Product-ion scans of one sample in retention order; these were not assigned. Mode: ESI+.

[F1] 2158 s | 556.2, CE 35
strong (>30%): 341.2 358.9
medium (5-30%): 187.1 311.1 323.2 326.3 329.1 441.2 503.1 520.1 520.8 538.1
weak (<5%): 189.1 217.1

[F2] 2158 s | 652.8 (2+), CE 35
strong (>30%): 444.3 861.3
medium (5-30%): 445.3 501.7 502.5 557.3 558.1 559.2 566.3 601.8 670.4 688.5 817.4 862.4

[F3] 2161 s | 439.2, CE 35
strong (>30%): 259.1 277.1 408.2 421.3 424.1
medium (5-30%): 185.1 201.0 202.0 203.0 319.2 393.1 403.4 409.2 420.7

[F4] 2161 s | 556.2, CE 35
strong (>30%): 341.1 441.2
medium (5-30%): 311.0 323.1 326.2 329.1 358.9 503.0 520.7
weak (<5%): 174.9 187.1 378.3 537.8 544.4

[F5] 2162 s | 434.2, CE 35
strong (>30%): 237.0 255.0 398.3 399.1 416.2
medium (5-30%): 271.9 352.4 353.3 371.2 374.9 389.3 390.3 395.6 417.3

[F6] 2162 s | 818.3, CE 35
strong (>30%): 330.4 379.1 573.0 590.2 776.5 805.0
medium (5-30%): 325.2 396.4 630.4 684.9 757.1 769.3 793.5 799.3

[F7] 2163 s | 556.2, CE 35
strong (>30%): 341.0
medium (5-30%): 234.9 323.2 358.5 359.1 441.2 503.2 520.2
weak (<5%): 326.2 394.1 440.5 513.5 521.1 537.8

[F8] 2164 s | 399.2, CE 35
strong (>30%): 163.0 237.0
medium (5-30%): 131.0 160.9 201.1 218.9 219.8 381.2
weak (<5%): 250.1 259.2 260.2 295.8 390.7

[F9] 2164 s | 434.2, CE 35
strong (>30%): 237.0 255.1 395.7 398.2 399.0 416.2
medium (5-30%): 254.1 318.1 389.2 390.2 400.4 403.9 415.3 416.9

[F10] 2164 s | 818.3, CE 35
strong (>30%): 379.0 607.1 773.0
medium (5-30%): 343.1 548.7 572.6 590.2 695.8 697.1 701.2 775.0 786.8 795.0 799.6

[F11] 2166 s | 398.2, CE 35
strong (>30%): 219.0 294.8
medium (5-30%): 114.9 153.0 165.0 183.0 189.1 201.0 249.1 258.6 380.1 381.1
weak (<5%): 241.1 363.2

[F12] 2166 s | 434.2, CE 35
strong (>30%): 395.8 398.5 399.3 416.2
medium (5-30%): 237.0 255.0 272.1 329.9 367.2 374.9 389.3 404.1 405.0 417.2

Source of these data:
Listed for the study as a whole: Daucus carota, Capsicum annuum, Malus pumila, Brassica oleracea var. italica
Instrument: LTQ-FT (Thermo Fisher Scientific)
Sample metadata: isolate: KDRI2022_SE62_KP003; tissue: root; organism: Daucus carota
Study: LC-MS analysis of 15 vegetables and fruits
